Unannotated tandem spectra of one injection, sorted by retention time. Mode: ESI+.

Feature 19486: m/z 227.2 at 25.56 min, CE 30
- large, >10%: 50.6 / 50.7 / 55.9 / 57.1 / 60.4 / 62.8 / 62.8 / 62.9 / 62.9 / 65.4 / 65.4 / 65.5 / 79.8 / 85.2 / 90.0 / 102.1 / 108.5 / 180.3 / 182.8 / 222.6 / 224.9 / 224.9

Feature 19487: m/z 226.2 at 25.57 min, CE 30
- large, >10%: 53.1 / 60.1 / 61.0 / 61.1 / 66.1 / 74.8 / 82.7 / 85.1 / 94.8 / 120.9 / 133.5 / 147.9 / 163.5 / 173.3 / 182.3 / 190.0 / 190.5

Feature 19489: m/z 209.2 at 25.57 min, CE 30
- large, >10%: 60.4 / 63.0 / 65.7 / 71.2 / 92.3 / 99.2 / 123.9 / 133.9 / 137.8 / 144.7 / 150.2 / 152.1 / 160.3 / 171.2 / 178.8

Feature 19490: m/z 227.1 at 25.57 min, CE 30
- large, >10%: 54.3 / 56.0 / 58.9 / 58.9 / 59.0 / 61.1 / 63.6 / 63.6 / 63.6 / 66.2 / 81.2 / 85.4 / 87.9 / 96.7 / 103.3 / 103.5 / 128.4 / 155.6 / 159.6 / 224.9

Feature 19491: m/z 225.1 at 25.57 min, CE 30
- large, >10%: 63.0 / 65.6 / 65.6 / 65.7 / 67.8 / 68.2 / 68.3 / 71.2 / 71.2 / 75.7 / 79.0 / 102.1 / 107.1 / 110.8 / 112.2 / 114.5 / 146.0 / 155.3 / 186.1

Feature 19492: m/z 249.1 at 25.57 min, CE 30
- large, >10%: 56.9 / 57.2 / 58.4 / 59.8 / 64.0 / 65.6 / 68.3 / 71.1 / 74.2 / 76.9 / 107.3 / 147.3 / 150.4 / 223.8 / 239.6

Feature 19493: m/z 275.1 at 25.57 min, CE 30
- large, >10%: 50.7 / 56.8 / 58.9 / 61.2 / 63.6 / 66.2 / 68.9 / 81.8 / 87.3 / 89.6 / 99.7 / 134.0 / 223.7 / 223.7 / 223.8 / 261.1

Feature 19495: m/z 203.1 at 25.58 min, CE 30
- large, >10%: 63.0 / 63.0 / 63.1 / 65.5 / 65.5 / 65.6 / 68.7 / 71.1 / 71.1 / 71.1 / 86.8 / 109.5 / 125.8 / 127.0 / 133.6 / 150.1 / 156.1 / 169.9 / 198.3

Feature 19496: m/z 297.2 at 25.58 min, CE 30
- large, >10%: 50.0 / 52.7 / 54.0 / 55.8 / 58.3 / 60.5 / 62.1 / 65.5 / 65.6 / 68.1 / 68.2 / 71.1 / 74.1 / 77.4 / 83.5 / 84.8 / 85.6 / 150.4 / 158.4 / 174.0 / 225.0 / 284.0

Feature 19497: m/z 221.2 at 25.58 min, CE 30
- large, >10%: 50.4 / 56.1 / 56.5 / 57.9 / 62.1 / 62.8 / 62.8 / 62.8 / 65.3 / 65.5 / 76.6 / 81.2 / 103.6 / 126.3 / 139.3 / 144.1 / 171.3 / 190.3

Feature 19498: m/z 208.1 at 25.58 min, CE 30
- large, >10%: 50.8 / 58.2 / 62.8 / 65.3 / 65.4 / 78.0 / 88.1 / 110.9 / 126.7

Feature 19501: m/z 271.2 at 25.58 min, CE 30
- large, >10%: 50.2 / 50.8 / 51.6 / 53.5 / 62.9 / 64.3 / 65.5 / 68.1 / 71.5 / 74.0 / 77.1 / 107.0 / 108.0 / 113.6 / 155.9 / 173.7 / 223.9

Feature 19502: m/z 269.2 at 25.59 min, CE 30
- large, >10%: 60.5 / 60.5 / 62.9 / 65.4 / 65.4 / 65.4 / 68.1 / 68.1 / 68.1 / 68.2 / 71.0 / 74.0 / 74.0 / 77.3 / 80.7 / 81.1 / 92.8 / 109.8 / 125.1 / 224.5 / 266.4 / 269.3

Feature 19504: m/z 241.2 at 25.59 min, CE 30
- large, >10%: 56.3 / 61.7 / 62.7 / 62.8 / 62.8 / 66.3 / 80.1 / 88.4 / 88.8 / 176.4 / 200.9 / 205.7 / 225.2

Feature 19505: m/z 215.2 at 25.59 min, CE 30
- large, >10%: 59.2 / 66.1 / 84.1 / 85.2 / 88.9 / 97.3 / 98.8 / 119.9 / 173.6 / 194.1 / 196.0 / 196.1 / 206.5

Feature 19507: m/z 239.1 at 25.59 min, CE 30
- large, >10%: 62.3 / 63.0 / 65.4 / 65.7 / 71.0 / 71.0 / 80.2 / 85.2 / 98.2 / 113.4 / 123.7 / 127.6 / 139.0 / 139.9 / 141.3 / 143.3 / 146.5 / 153.9 / 154.7 / 163.0 / 202.2 / 224.3

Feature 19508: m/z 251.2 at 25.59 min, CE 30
- large, >10%: 54.2 / 56.0 / 56.5 / 58.3 / 63.0 / 77.4 / 80.7 / 86.7 / 91.2 / 102.3 / 115.3 / 158.7 / 159.7 / 223.9 / 230.4 / 244.9

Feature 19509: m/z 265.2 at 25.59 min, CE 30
- large, >10%: 57.0 / 58.8 / 59.9 / 60.5 / 62.8 / 65.4 / 68.1 / 151.0 / 155.8 / 195.2 / 199.0 / 202.1 / 215.4 / 225.5 / 231.0

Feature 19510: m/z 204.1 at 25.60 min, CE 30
- large, >10%: 50.2 / 62.0 / 62.9 / 65.4 / 68.3 / 84.4 / 84.4 / 84.5 / 88.3 / 92.4 / 97.1 / 100.5 / 102.1 / 108.6 / 127.4 / 157.4

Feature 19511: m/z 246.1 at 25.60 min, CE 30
- large, >10%: 62.5 / 66.0 / 66.0 / 66.0 / 67.5 / 69.7 / 71.5 / 74.7 / 78.0 / 82.8 / 89.1 / 90.8 / 93.5 / 100.2 / 113.8 / 114.7 / 115.3 / 120.7 / 161.2 / 170.8 / 224.4 / 230.5

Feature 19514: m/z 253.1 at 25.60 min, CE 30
- large, >10%: 52.8 / 54.6 / 65.4 / 81.7 / 87.5 / 110.2 / 136.9 / 188.6 / 191.8 / 225.4 / 225.4

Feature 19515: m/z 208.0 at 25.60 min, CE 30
- large, >10%: 54.9 / 56.1 / 58.0 / 62.9 / 65.3 / 65.4 / 65.4 / 73.9 / 77.4 / 77.4 / 88.0 / 89.6 / 128.6 / 142.0 / 179.8 / 185.9 / 200.6

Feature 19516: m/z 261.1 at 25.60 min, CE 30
- large, >10%: 58.4 / 62.8 / 65.3 / 65.4 / 68.0 / 70.9 / 74.0 / 84.4 / 100.2 / 102.0 / 102.0 / 102.0 / 131.1 / 225.6 / 225.7 / 256.6

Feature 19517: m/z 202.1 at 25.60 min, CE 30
- large, >10%: 55.9 / 57.0 / 58.3 / 61.0 / 63.4 / 63.4 / 65.1 / 65.9 / 72.9 / 73.5 / 76.3 / 77.9 / 78.0 / 84.5 / 99.6 / 112.1 / 117.9 / 143.9 / 164.2 / 187.3 / 196.5

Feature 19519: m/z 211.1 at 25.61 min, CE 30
- large, >10%: 52.8 / 53.2 / 53.3 / 53.4 / 53.8 / 54.0 / 58.2 / 58.9 / 60.9 / 61.0 / 61.0 / 62.6 / 65.5 / 65.5 / 71.0 / 72.8 / 74.1 / 93.4 / 111.8 / 172.0 / 189.1 / 199.9

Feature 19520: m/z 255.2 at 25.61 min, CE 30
- large, >10%: 51.4 / 59.3 / 59.7 / 61.6 / 61.8 / 62.8 / 62.9 / 63.0 / 65.4 / 71.0 / 75.0 / 80.0 / 102.4 / 105.8 / 107.5 / 151.7 / 155.0 / 188.0 / 223.4

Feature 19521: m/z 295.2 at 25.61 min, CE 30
- large, >10%: 50.9 / 59.5 / 62.9 / 65.0 / 65.3 / 65.4 / 65.4 / 73.8 / 78.4 / 82.0 / 88.4 / 105.7 / 135.3 / 144.6 / 157.3 / 196.7 / 224.2 / 224.2 / 269.2

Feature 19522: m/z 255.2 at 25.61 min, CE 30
- large, >10%: 53.0 / 58.0 / 60.5 / 62.7 / 62.7 / 65.2 / 87.5 / 88.1 / 97.0 / 108.4 / 179.5 / 198.4 / 224.8 / 224.8

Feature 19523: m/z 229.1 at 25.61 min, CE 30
- large, >10%: 54.0 / 56.5 / 60.3 / 61.0 / 68.6 / 68.7 / 78.0 / 94.2 / 96.1 / 101.0 / 108.9 / 116.6 / 117.5 / 173.5 / 224.8

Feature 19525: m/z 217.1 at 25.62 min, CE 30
- large, >10%: 54.6 / 60.2 / 60.2 / 60.6 / 65.4 / 68.1 / 71.2 / 80.5 / 108.1 / 125.9 / 148.4 / 193.7

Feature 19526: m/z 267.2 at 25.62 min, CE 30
- large, >10%: 56.5 / 56.5 / 63.0 / 65.6 / 71.0 / 92.7 / 126.5 / 159.7 / 178.8 / 222.4

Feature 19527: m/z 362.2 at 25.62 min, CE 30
- large, >10%: 53.7 / 55.2 / 60.4 / 62.8 / 62.8 / 62.9 / 65.4 / 77.2 / 77.2 / 85.5 / 95.2 / 99.8 / 108.2 / 130.8 / 191.3 / 224.7 / 225.0 / 225.0 / 301.5 / 318.1 / 359.9

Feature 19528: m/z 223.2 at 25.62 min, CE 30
- large, >10%: 62.8 / 62.8 / 62.8 / 65.3 / 65.3 / 65.4 / 67.5 / 68.0 / 68.1 / 73.9 / 74.0 / 81.6 / 96.7 / 122.7 / 133.1 / 144.7 / 153.2 / 158.6 / 170.9 / 188.6 / 223.3

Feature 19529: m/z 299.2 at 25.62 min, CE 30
- large, >10%: 58.7 / 58.7 / 59.9 / 63.4 / 68.8 / 71.6 / 71.7 / 71.7 / 74.7 / 89.3 / 92.6 / 101.0 / 143.6 / 166.4 / 184.4 / 215.1 / 223.3 / 223.3 / 226.8 / 250.3 / 263.5

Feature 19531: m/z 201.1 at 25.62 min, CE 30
- large, >10%: 56.5 / 56.5 / 62.9 / 62.9 / 63.0 / 63.2 / 64.6 / 65.5 / 65.5 / 69.7 / 73.3 / 81.6 / 107.8

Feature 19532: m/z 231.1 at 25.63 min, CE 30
- large, >10%: 62.8 / 62.9 / 62.9 / 62.9 / 65.5 / 71.0 / 74.0 / 74.3 / 77.4 / 81.4 / 89.5 / 97.2 / 98.9 / 102.2 / 105.1 / 132.8 / 147.3 / 158.8 / 170.3 / 223.9

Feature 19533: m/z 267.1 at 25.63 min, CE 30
- large, >10%: 53.0 / 62.9 / 65.3 / 65.4 / 65.4 / 67.6 / 73.9 / 77.1 / 77.2 / 97.2 / 103.9 / 110.1 / 128.6 / 136.5 / 157.8 / 162.5 / 165.8 / 187.4 / 193.0 / 216.1 / 224.2 / 261.2

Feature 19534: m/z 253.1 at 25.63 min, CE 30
- large, >10%: 58.8 / 63.4 / 63.5 / 65.7 / 68.7 / 68.7 / 73.0 / 170.8 / 224.2 / 224.2

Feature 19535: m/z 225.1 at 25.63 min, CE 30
- large, >10%: 50.0 / 50.2 / 51.9 / 58.6 / 61.2 / 63.6 / 63.8 / 68.9 / 68.9 / 81.6 / 87.9 / 90.7 / 93.6 / 102.1 / 106.8 / 107.3 / 146.5 / 171.1 / 224.9 / 224.9

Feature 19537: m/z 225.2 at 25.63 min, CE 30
- large, >10%: 65.7 / 68.4 / 68.4 / 77.7 / 78.9 / 80.2 / 81.4 / 86.6 / 91.1 / 92.9 / 115.3 / 118.8 / 122.0 / 123.3 / 158.4 / 163.9 / 168.8 / 179.8 / 190.1 / 197.3 / 213.7

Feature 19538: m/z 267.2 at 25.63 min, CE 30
- large, >10%: 51.4 / 66.1 / 66.3 / 68.4 / 68.4 / 68.9 / 69.4 / 71.2 / 71.3 / 75.2 / 114.4 / 169.2 / 178.1 / 178.4 / 186.5 / 225.3 / 225.3 / 239.8 / 246.5 / 254.5

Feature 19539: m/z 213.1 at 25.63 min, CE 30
- large, >10%: 50.2 / 63.1 / 64.2 / 65.7 / 68.3 / 68.3 / 68.4 / 68.4 / 74.3 / 78.5 / 81.7 / 92.3 / 93.3 / 101.0 / 170.9 / 177.1 / 184.8 / 210.5

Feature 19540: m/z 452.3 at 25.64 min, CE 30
- large, >10%: 57.5 / 63.0 / 63.0 / 68.3 / 71.1 / 71.2 / 71.2 / 77.5 / 88.3 / 90.9 / 109.1 / 140.6 / 142.0 / 158.1 / 224.8 / 224.8 / 301.5 / 409.4

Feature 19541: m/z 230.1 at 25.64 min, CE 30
- large, >10%: 52.6 / 57.2 / 58.3 / 61.1 / 62.5 / 63.1 / 65.4 / 81.7 / 91.1 / 95.2 / 111.9 / 125.4 / 152.4 / 179.2 / 194.5 / 200.3 / 224.8 / 224.8

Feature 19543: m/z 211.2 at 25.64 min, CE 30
- large, >10%: 50.1 / 60.6 / 62.9 / 62.9 / 62.9 / 65.4 / 67.7 / 68.2 / 77.4 / 77.4 / 81.9 / 85.1 / 88.6 / 146.7 / 148.9 / 153.6 / 165.8 / 174.2 / 179.5 / 193.7 / 203.6 / 206.8

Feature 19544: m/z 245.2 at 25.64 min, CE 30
- large, >10%: 54.8 / 62.9 / 62.9 / 64.5 / 65.5 / 65.5 / 68.2 / 71.0 / 77.4 / 80.8 / 81.7 / 84.9 / 100.1 / 102.3 / 104.6 / 107.7 / 136.3 / 148.4 / 152.2 / 202.8 / 209.8 / 224.4

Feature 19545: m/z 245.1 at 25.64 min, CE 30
- large, >10%: 55.5 / 56.7 / 60.4 / 60.5 / 62.7 / 62.8 / 62.8 / 65.4 / 66.4 / 68.1 / 70.9 / 77.2 / 84.5 / 101.8 / 109.2 / 109.3 / 161.1 / 178.4 / 212.2 / 225.6

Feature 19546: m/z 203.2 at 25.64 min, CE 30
- large, >10%: 52.2 / 54.2 / 58.7 / 60.9 / 62.8 / 62.9 / 62.9 / 65.3 / 65.4 / 67.1 / 67.4 / 73.4 / 80.7 / 84.4 / 102.1 / 106.7 / 113.9 / 114.5 / 161.7 / 168.5 / 172.6 / 179.9

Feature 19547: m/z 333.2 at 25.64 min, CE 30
- large, >10%: 52.4 / 56.6 / 57.5 / 58.7 / 59.8 / 61.0 / 62.8 / 63.4 / 65.9 / 66.0 / 68.0 / 71.5 / 93.5 / 96.4 / 113.1 / 126.6 / 160.5 / 162.2 / 222.8 / 222.8 / 243.9 / 301.5

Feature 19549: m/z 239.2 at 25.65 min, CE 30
- large, >10%: 50.0 / 50.8 / 56.5 / 62.7 / 68.1 / 68.2 / 68.2 / 68.7 / 71.1 / 71.9 / 73.3 / 74.1 / 92.8 / 96.3 / 111.5 / 119.6 / 122.6 / 172.0 / 179.3 / 224.1 / 224.1 / 225.2

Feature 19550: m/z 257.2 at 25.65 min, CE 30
- large, >10%: 52.7 / 56.2 / 57.0 / 60.4 / 62.1 / 62.9 / 65.4 / 65.4 / 65.5 / 66.2 / 67.6 / 73.9 / 80.8 / 84.6 / 108.0 / 152.7 / 154.5 / 182.8 / 187.0 / 194.6 / 224.3 / 233.2

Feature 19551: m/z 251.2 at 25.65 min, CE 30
- large, >10%: 56.3 / 58.3 / 59.0 / 60.4 / 62.8 / 62.9 / 64.7 / 65.3 / 71.1 / 77.2 / 78.7 / 81.7 / 102.1 / 103.1 / 123.6 / 128.4 / 131.0 / 150.2 / 156.2 / 161.0 / 172.4 / 225.4

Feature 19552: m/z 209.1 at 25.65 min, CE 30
- large, >10%: 63.0 / 67.9 / 81.7 / 91.1 / 112.5 / 114.4 / 119.4 / 148.4 / 153.2 / 155.3

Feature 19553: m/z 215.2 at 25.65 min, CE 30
- large, >10%: 56.5 / 58.7 / 61.1 / 63.5 / 65.9 / 66.0 / 67.6 / 71.5 / 71.8 / 74.2 / 78.1 / 103.3 / 129.1 / 151.6 / 187.2

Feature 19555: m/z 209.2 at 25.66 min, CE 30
- large, >10%: 54.8 / 58.2 / 58.3 / 59.9 / 60.5 / 62.8 / 65.4 / 65.5 / 65.5 / 68.1 / 68.2 / 71.1 / 75.8 / 80.8 / 93.1 / 93.2 / 95.9 / 99.7 / 147.5

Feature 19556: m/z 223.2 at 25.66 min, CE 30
- large, >10%: 55.2 / 62.9 / 64.5 / 65.3 / 65.4 / 65.4 / 68.1 / 68.1 / 73.9 / 77.2 / 77.3 / 77.7 / 80.7 / 84.3 / 85.3 / 93.4 / 95.9 / 109.3 / 116.4 / 136.0 / 169.4 / 178.2

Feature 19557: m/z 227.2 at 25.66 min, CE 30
- large, >10%: 50.9 / 52.3 / 55.7 / 56.1 / 56.1 / 56.7 / 56.7 / 60.5 / 62.9 / 65.4 / 66.4 / 67.1 / 71.2 / 89.6 / 113.1 / 168.8 / 220.8 / 224.9 / 224.9

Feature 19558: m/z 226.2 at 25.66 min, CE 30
- large, >10%: 54.8 / 56.1 / 62.8 / 65.3 / 65.3 / 65.4 / 67.9 / 146.4 / 184.1 / 213.9 / 224.6

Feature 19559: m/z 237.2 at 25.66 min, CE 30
- large, >10%: 53.0 / 58.7 / 63.3 / 63.4 / 63.4 / 64.0 / 64.0 / 65.9 / 66.0 / 68.7 / 73.1 / 91.1 / 107.3 / 116.1 / 127.0 / 132.5 / 141.2 / 187.0 / 224.6 / 232.3

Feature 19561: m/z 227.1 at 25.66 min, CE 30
- large, >10%: 50.3 / 52.8 / 57.0 / 58.3 / 58.8 / 65.4 / 67.9 / 68.2 / 70.9 / 74.1 / 74.3 / 80.7 / 88.3 / 91.8 / 97.5 / 102.1 / 105.7 / 121.5 / 160.2 / 187.9 / 209.4

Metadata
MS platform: Thermo Q Exactive HF-X Orbitrap
Method: reversed phase C30, polarity switching
Run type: pooled QC
Run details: material: Blood (plasma); chromatography: Reversed phase; Thermo Accucore C30 (150 x 2.1 mm, 2.6 µm); sec fraction: QC Pool; sample source: Plasma VLDL Fraction
Study: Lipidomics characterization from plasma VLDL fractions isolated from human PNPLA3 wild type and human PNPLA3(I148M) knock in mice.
